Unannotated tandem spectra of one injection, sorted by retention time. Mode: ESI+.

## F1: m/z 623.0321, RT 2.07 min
125.9919/90
269.9376/83
289.9434/102
331.9532/123
351.9614/97
353.9557/74
393.9709/239
413.9760/167
415.9735/138
455.9877/220
475.9951/216
477.9899/318
540.0058/658
541.0079/92
558.0163/253
623.0328/999

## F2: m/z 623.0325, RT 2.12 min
269.9363/77
289.9439/101
331.9538/176
351.9608/145
353.9552/98
373.9639/77
393.9702/344
413.9774/183
415.9726/184
455.9868/217
457.9841/88
475.9940/276
477.9892/427
540.0059/770
541.0096/87
558.0167/335
623.0315/999

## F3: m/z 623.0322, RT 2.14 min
125.9912/79
269.9373/112
289.9432/141
290.9274/83
331.9544/223
351.9602/133
353.9572/83
393.9711/376
413.9777/253
415.9716/176
455.9879/267
457.9848/86
475.9935/297
477.9890/446
540.0068/883
541.0106/103
558.0168/387
623.0331/999

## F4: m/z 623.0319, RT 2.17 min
125.9915/91
269.9365/96
289.9435/118
290.9286/75
291.9388/83
329.9573/75
331.9533/204
351.9597/128
352.9445/69
353.9559/89
393.9701/381
413.9765/224
415.9722/196
455.9879/278
457.9834/79
475.9933/337
477.9895/416
540.0065/999
541.0073/108
558.0173/426
623.0319/984

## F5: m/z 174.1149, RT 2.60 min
72.9372/50
128.9505/39
130.9662/39
131.0604/119
132.0681/577
133.0721/44
145.0758/405
146.0805/55
159.0910/50
174.1150/999

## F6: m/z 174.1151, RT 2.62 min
118.0523/41
128.9510/48
131.0598/128
132.0679/606
133.0713/45
145.0760/397
146.0803/47
159.0918/65
174.1150/999

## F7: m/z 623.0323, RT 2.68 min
125.9914/84
269.9372/79
289.9428/116
291.9398/71
331.9542/171
333.9507/67
351.9609/136
373.9654/79
393.9707/311
413.9779/221
415.9742/147
455.9877/260
475.9945/296
477.9894/424
540.0067/845
541.0087/112
558.0176/326
623.0325/999

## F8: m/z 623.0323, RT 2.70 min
125.9912/79
269.9377/112
289.9434/100
290.9279/113
291.9389/67
329.9594/70
331.9546/246
333.9483/71
351.9605/150
353.9556/74
393.9712/335
395.9669/79
413.9785/223
415.9725/199
455.9875/310
457.9841/79
475.9936/312
477.9896/426
540.0067/891
541.0079/142
558.0181/376
623.0322/999

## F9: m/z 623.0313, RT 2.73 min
125.9914/88
269.9359/91
274.9326/75
289.9431/106
291.9382/100
311.9470/80
331.9555/195
351.9597/124
353.9560/76
373.9653/88
391.9744/81
393.9709/335
413.9763/215
415.9717/211
455.9872/333
457.9846/85
475.9938/330
477.9886/503
540.0063/963
541.0101/107
558.0172/347
623.0324/999

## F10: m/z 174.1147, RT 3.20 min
89.9398/57
104.0488/35
112.9555/42
128.9505/54
131.0603/133
132.0681/485
133.0722/57
145.0758/340
159.0921/51
174.1149/999

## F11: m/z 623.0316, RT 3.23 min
125.9906/78
186.9637/70
269.9377/77
289.9436/95
290.9276/75
329.9583/75
331.9543/160
333.9507/78
351.9601/154
353.9558/76
373.9646/74
393.9709/303
395.9670/77
413.9766/184
415.9733/142
455.9878/195
475.9937/301
477.9908/420
540.0065/862
541.0099/103
558.0172/308
623.0323/999

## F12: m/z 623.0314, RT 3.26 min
125.9907/81
269.9365/112
289.9424/102
290.9276/74
329.9572/66
331.9541/185
333.9487/64
351.9606/160
352.9442/60
353.9554/74
373.9653/65
393.9713/320
413.9772/240
415.9725/205
455.9885/255
457.9828/85
475.9940/339
477.9897/407
540.0065/940
541.0097/112
558.0150/297
623.0321/999

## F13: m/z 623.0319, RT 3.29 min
125.9913/72
269.9366/128
289.9424/133
290.9266/78
329.9587/66
331.9537/209
333.9483/65
351.9594/131
353.9554/115
373.9654/67
393.9699/353
413.9757/210
415.9733/180
455.9867/261
457.9824/86
475.9937/334
477.9887/439
540.0065/926
541.0084/92
558.0159/343
559.0181/68
623.0323/999

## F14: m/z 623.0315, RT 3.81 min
186.9619/72
269.9364/103
289.9436/114
290.9277/66
291.9398/70
311.9462/72
329.9584/71
331.9544/223
351.9601/160
353.9565/99
393.9704/328
395.9671/68
413.9774/199
415.9729/196
455.9884/303
457.9839/105
475.9944/272
477.9893/456
540.0068/948
541.0098/140
558.0176/359
623.0323/999

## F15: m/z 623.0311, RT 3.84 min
125.9913/65
269.9372/69
289.9423/87
331.9529/167
351.9601/115
353.9554/70
393.9701/333
413.9758/173
415.9736/174
455.9867/205
457.9835/66
475.9938/210
477.9894/406
540.0056/821
541.0078/104
558.0156/337
623.0314/999

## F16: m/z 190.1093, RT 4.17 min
82.0524/68
107.0602/603
108.0677/182
132.0681/360
133.0732/63
145.0758/406
146.0814/66
159.0916/92
173.1073/46
183.1200/999
187.1227/84

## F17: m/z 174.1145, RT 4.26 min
104.0492/26
118.0522/35
131.0603/111
132.0678/543
133.0716/43
145.0757/390
146.0799/39
159.0916/50
174.1148/999

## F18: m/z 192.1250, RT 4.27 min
80.0492/25
82.0522/63
95.0601/45
106.0521/40
107.0602/656
108.0674/264
118.0521/27
119.0600/45
131.0598/42
132.0681/423
133.0746/77
145.0759/446
146.0804/56
159.0917/105
168.1143/25
173.1071/58
174.1131/26
183.1202/999
184.1254/61
185.1372/29
187.1237/62
192.1250/65

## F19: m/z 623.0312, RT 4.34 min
289.9423/75
290.9290/76
331.9536/151
351.9605/133
393.9707/271
413.9772/187
415.9723/143
455.9870/246
475.9932/305
477.9890/310
540.0059/709
541.0067/97
558.0161/281
623.0327/999

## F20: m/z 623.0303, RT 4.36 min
269.9368/96
289.9436/100
290.9266/84
329.9588/82
331.9537/184
351.9615/104
393.9712/308
413.9764/198
415.9729/132
455.9880/282
457.9854/95
475.9938/241
477.9900/336
540.0070/822
541.0083/104
558.0170/289
623.0327/999

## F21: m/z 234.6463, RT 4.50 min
81.0448/38
82.0524/38
91.0537/32
95.0604/31
107.0601/129
108.0681/206
119.0601/50
121.0752/51
122.0710/255
123.0739/30
131.0602/30
132.0681/364
133.0742/72
145.0759/234
146.0805/44
159.0904/64
173.1062/27
174.1145/999
175.1194/30
225.1540/26
229.1338/28

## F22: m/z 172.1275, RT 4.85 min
91.0413/26
104.0490/77
118.0521/76
131.0597/317
132.0675/999
133.0715/99
145.0753/888
146.0798/91
159.0909/132
163.1222/48

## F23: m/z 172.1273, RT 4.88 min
91.0413/52
104.0489/154
106.0522/23
118.0519/161
131.0597/613
132.0679/999
132.1543/27
133.0713/188
145.0756/850
146.0798/178
150.0416/21
159.0908/258
160.0943/21
163.1222/23

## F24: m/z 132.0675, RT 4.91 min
77.0378/28
91.0417/28
104.0492/105
105.0452/26
106.0522/31
132.0676/999

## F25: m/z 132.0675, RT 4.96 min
77.0382/31
91.0413/27
104.0489/110
105.0449/23
106.0513/16
132.0675/999

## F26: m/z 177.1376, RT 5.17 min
104.0490/38
118.0522/28
131.0598/115
132.0671/475
133.0708/307
134.0740/57
145.0754/315
146.0788/242
147.0821/55
159.0911/38
160.0944/31
174.1141/198
175.1175/999

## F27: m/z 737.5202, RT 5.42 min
301.2275/73
351.2542/143
352.2576/32
369.2646/999
370.2678/240
371.2723/30

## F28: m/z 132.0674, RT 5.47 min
91.0414/54
104.0489/90
132.0678/999

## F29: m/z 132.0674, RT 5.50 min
91.0405/42
104.0488/111
132.0675/999

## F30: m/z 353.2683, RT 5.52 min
132.0679/81
133.0745/21
145.0757/65
146.0822/16
351.2537/722
353.2695/999

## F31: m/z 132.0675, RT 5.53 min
104.0493/120
105.0453/48
132.0679/999

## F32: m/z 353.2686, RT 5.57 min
132.0678/41
133.0750/15
145.0754/29
146.0822/7
159.0914/6
351.2539/140
353.2701/999

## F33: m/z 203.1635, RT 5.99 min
81.0443/79
82.0524/309
95.0598/244
107.0598/481
108.0678/632
109.0739/66
119.0604/104
121.0754/213
132.0676/130
145.0752/135
176.1302/67
178.1460/76
179.1541/82
185.1544/55
187.1513/254
193.1331/121
197.8102/63
201.1669/600
203.1638/999

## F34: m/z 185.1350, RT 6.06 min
81.0442/102
82.0521/255
91.0536/25
95.0599/258
95.0851/29
96.0669/22
107.0598/120
108.0676/151
109.0748/41
119.0602/21
121.0754/196
122.0824/40
132.0676/67
135.0906/36
145.0753/85
151.1231/21
176.1301/218
177.1375/29
178.1456/726
179.1535/999
185.1351/33

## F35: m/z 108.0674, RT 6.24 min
80.0499/157
82.0523/319
106.0521/272
108.0672/999

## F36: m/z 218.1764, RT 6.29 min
81.0443/117
82.0519/350
83.0557/60
91.0539/37
95.0598/150
106.0519/75
107.0596/426
108.0669/664
109.0708/234
119.0597/150
120.0637/56
121.0752/277
122.0800/118
133.0750/99
134.0796/40
147.0907/47
148.0969/38
161.1064/52
162.1101/30
201.1381/30
215.1533/111
216.1583/999

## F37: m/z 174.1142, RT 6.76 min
72.9367/37
82.0520/52
89.9396/62
107.0602/76
108.0677/84
130.9657/66
131.0598/113
132.0677/605
133.0710/62
145.0753/457
146.0800/56
159.0919/94
174.1147/999

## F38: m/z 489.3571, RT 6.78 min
97.0760/39
107.0598/31
108.0676/69
110.0837/32
121.0757/22
122.0833/23
421.3208/852
422.3244/252
423.3285/35
489.3578/999

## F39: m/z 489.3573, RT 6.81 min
82.0524/23
95.0598/26
97.0758/46
107.0600/44
108.0679/110
110.0835/34
119.0602/22
121.0754/27
122.0837/29
421.3207/888
422.3240/255
423.3275/39
489.3579/999

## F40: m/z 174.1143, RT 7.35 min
71.9288/59
89.9394/83
107.0604/50
112.9556/61
128.9508/56
130.9664/105
131.0601/99
132.0681/443
133.0717/53
145.0759/316
159.0909/65
174.1150/999

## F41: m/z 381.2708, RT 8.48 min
79.0540/25
82.0524/58
91.0541/39
93.0698/28
95.0605/37
105.0699/34
107.0601/94
108.0680/266
111.1164/23
119.0603/38
121.0755/37
132.0682/53
133.0756/32
145.0759/37
145.1006/26
157.1010/26
174.1147/999
175.1175/36
347.2228/828
348.2262/235
349.2286/25
379.2791/68

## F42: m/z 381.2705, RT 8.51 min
82.0526/33
91.0541/21
95.0602/20
105.0699/25
107.0602/58
108.0681/168
111.1167/22
119.0604/23
121.0759/23
132.0682/47
145.0761/28
145.1007/20
157.1010/25
174.1148/999
175.1166/31
347.2230/882
348.2263/224
349.2302/25
361.2879/20
379.2791/39

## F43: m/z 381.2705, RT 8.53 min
69.0699/22
82.0524/30
91.0543/24
105.0698/28
107.0601/51
108.0681/153
111.1166/23
121.0756/24
132.0681/52
133.0754/23
145.0757/27
145.1009/21
174.1146/999
175.1171/36
347.2228/899
348.2261/225
349.2297/23
379.2965/42
381.2740/22

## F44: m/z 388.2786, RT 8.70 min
82.0526/78
91.0540/50
93.0697/37
95.0601/37
105.0700/44
107.0604/148
108.0682/409
109.0724/38
119.0601/57
121.0762/52
132.0679/39
133.0758/48
145.0758/39
174.1149/999
175.1178/43
176.1310/42
185.1354/38
347.2231/893
348.2262/224
351.2549/37
386.2870/41
388.2778/57

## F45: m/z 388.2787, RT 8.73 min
69.0703/22
82.0526/37
91.0541/23
105.0701/33
107.0604/73
108.0681/209
119.0603/28
119.0855/21
121.0759/26
131.0851/20
132.0681/35
133.0758/24
145.0761/28
157.1013/27
174.1149/999
175.1180/34
347.2233/860
348.2269/212
349.2298/29
381.7756/24
388.2800/33

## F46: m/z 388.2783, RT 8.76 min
69.0700/21
82.0528/33
91.0543/21
105.0700/24
107.0604/59
108.0681/175
119.0605/23
119.0854/23
121.0758/21
132.0682/37
145.0758/24
145.1007/21
157.1011/22
174.1150/999
175.1177/38
347.2233/863
348.2267/205
349.2301/23
388.2794/27

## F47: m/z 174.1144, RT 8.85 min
71.9291/52
72.9369/59
89.9400/69
112.9550/105
128.9513/88
130.9656/130
131.0604/90
132.0678/480
133.0719/56
145.0758/382
159.0914/73
174.1148/999

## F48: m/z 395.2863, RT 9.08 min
82.0531/43
83.0856/32
91.0541/40
95.0610/35
107.0601/114
108.0680/296
119.0599/40
121.0753/40
132.0680/31
133.0753/37
157.1009/35
161.1063/32
174.1147/999
175.1182/40
176.1304/38
177.1389/29
185.1342/26
347.2230/775
348.2261/158
349.2294/28
353.2683/29
393.2879/90

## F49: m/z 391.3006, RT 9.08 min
82.0522/60
95.0604/52
105.0694/45
107.0603/148
108.0679/451
119.0603/58
121.0758/52
132.0684/50
133.0754/49
145.0756/45
174.1149/386
176.1303/494
177.1384/999
178.1443/70
347.2233/289
348.2263/47
351.2547/334
352.2581/97
353.2700/620
354.2733/157
355.2816/44
389.2863/64

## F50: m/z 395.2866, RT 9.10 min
82.0527/46
83.0855/38
91.0541/41
95.0604/33
105.0696/33
107.0604/79
107.0847/23
108.0680/258
119.0601/46
121.0759/36
132.0686/31
133.0755/38
145.0754/30
157.1015/31
174.1149/999
175.1178/44
176.1299/23
185.1349/23
347.2230/781
348.2266/184
349.2289/26
393.2888/62

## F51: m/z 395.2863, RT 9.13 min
82.0525/40
83.0855/33
91.0539/31
95.0601/37
105.0696/39
107.0600/78
108.0679/241
109.0731/27
119.0605/35
121.0760/28
132.0684/29
133.0755/32
145.0755/28
157.1009/34
174.1147/999
175.1177/33
179.1541/25
347.2229/796
348.2263/172
349.2288/24
361.2643/23
393.2885/69

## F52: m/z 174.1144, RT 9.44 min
71.9291/68
72.9368/96
89.9390/114
112.9554/116
128.9503/70
130.9661/201
131.0607/95
132.0678/449
133.0712/59
145.0759/388
159.0907/49
174.1151/999

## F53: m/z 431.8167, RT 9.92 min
82.0527/76
91.0537/67
95.0607/48
107.0603/110
108.0680/540
119.0605/78
121.0758/118
122.0839/47
147.0923/47
161.1070/59
201.1382/44
215.1539/999
216.1593/79
223.1701/161
281.2012/46
367.2741/312
367.7769/181
368.2790/79
392.3063/48
411.3254/60
429.3031/388
430.3109/108

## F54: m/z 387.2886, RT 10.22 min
95.0600/37
107.0601/73
108.0677/260
132.0679/56
157.1012/109
159.1160/64
174.1147/999
175.1187/34
347.2233/763
348.2254/185
351.2547/36
384.7984/76
385.3015/75

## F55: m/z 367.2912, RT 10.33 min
82.0526/89
105.0695/59
107.0604/233
108.0679/511
119.0606/110
132.0681/54
133.0767/63
161.1064/54
342.2794/224
343.2822/58
365.2761/68
367.2918/999

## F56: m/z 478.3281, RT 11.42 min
95.0857/39
107.0606/32
108.0676/100
306.3152/36
310.3113/24
341.3048/999
342.3077/155
478.3289/101

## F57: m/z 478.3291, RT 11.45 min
95.0859/39
107.0605/48
108.0681/121
230.1902/27
306.3157/44
310.3108/25
341.3049/999
342.3088/127
478.3286/103

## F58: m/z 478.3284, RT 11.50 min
71.0847/28
85.1010/30
95.0858/44
108.0680/123
310.3104/31
341.3051/999
342.3089/178
478.3293/75

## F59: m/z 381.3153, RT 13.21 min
69.0701/42
79.0554/32
81.0702/33
95.0864/30
107.0606/36
108.0683/117
111.1171/57
230.1826/29
251.1787/34
336.3629/44
348.3627/40
361.2897/51
366.3730/999
367.3775/100
379.3032/32
381.3150/86

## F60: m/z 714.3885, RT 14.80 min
83.0493/161
181.0259/359
184.0731/313
189.0311/68
227.0466/56
245.0938/113
283.1096/151
284.1126/34
313.1200/380
314.1235/57
369.1826/999
370.1859/201
383.1982/34
557.2071/253
558.2118/63
613.2695/360
614.2719/102
615.2755/29
669.3320/498
670.3348/185
671.3384/40
714.3889/945

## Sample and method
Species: Spongionella (sponge)
Study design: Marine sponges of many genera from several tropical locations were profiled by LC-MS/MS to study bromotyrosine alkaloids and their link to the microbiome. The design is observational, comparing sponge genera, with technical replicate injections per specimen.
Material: frozen sponge tissue
Extract: dichloromethane-methanol (1:1)
Setting: Solomon Islands
Method: C18 reversed phase, positive ESI, Bruker ImpactII Qq-TOF
Project: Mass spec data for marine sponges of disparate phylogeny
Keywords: Marine sponge, Natural products
Repository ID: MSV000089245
